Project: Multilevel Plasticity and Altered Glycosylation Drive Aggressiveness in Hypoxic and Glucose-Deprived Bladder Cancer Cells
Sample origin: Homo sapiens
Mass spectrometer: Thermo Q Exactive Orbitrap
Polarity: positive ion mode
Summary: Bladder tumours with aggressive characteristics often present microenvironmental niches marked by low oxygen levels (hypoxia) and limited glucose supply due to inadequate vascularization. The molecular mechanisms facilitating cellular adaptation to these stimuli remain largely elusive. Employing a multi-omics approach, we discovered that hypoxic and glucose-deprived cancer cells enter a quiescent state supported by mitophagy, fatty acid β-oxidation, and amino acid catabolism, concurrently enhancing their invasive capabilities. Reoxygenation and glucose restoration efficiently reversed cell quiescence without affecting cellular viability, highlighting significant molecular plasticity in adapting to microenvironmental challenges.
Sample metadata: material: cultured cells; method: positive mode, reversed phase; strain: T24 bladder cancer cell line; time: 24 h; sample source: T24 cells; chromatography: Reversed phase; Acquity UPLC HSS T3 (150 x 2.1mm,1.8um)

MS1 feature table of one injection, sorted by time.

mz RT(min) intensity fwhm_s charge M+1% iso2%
273.167 2.88 2.2e5 10 - - -
136.065 2.88 2.0e5 13 - - -
136.038 2.88 1.2e5 62 - - -
184.133 2.88 1.1e5 5 - - -
113.977 2.88 1.1e5 62 - - -
122.068 2.88 6.7e4 20 - - -
74.033 2.88 5.3e4 13 - - -
528.499 2.90 8.2e4 24 - - -
197.117 2.90 8.2e4 42 - - -
234.956 2.90 6.8e4 19 - - -
149.953 2.90 5.8e4 16 - - -
167.070 2.90 5.4e4 14 - - -
171.102 2.92 1.1e5 54 - - -
126.024 2.92 7.3e4 68 - - -
199.180 2.92 6.9e4 18 - - -
154.486 2.92 6.3e4 13 - - -
193.930 2.92 5.7e4 11 - - -
149.072 2.92 5.1e4 15 - - -
98.516 2.95 8.6e4 52 - - -
148.076 2.95 7.2e4 9 - - -
174.185 2.97 2.0e5 5 - - -
113.960 2.97 1.7e5 11 - - -
129.055 2.97 6.9e4 13 - - -
140.115 2.99 6.4e4 9 - - -
98.516 3.01 1.1e5 30 - - -
183.138 3.01 6.4e4 27 - - -
162.974 3.01 6.1e4 16 - - -
190.944 3.03 1.3e5 185 - - -
254.047 3.03 7.8e4 8 - - -
150.951 3.03 6.5e4 23 - - -
125.991 3.03 5.8e4 15 - - -
141.913 3.03 5.8e4 33 - - -
82.066 3.05 1.7e5 396 - - -
178.159 3.05 9.6e4 50 - - -
83.039 3.05 8.7e4 40 - - -
383.264 3.05 7.7e4 10 - - -
329.933 3.05 7.0e4 21 - - -
130.043 3.05 6.6e4 35 - - -
215.164 3.05 5.0e4 15 - - -
90.009 3.07 2.7e5 5 - - -
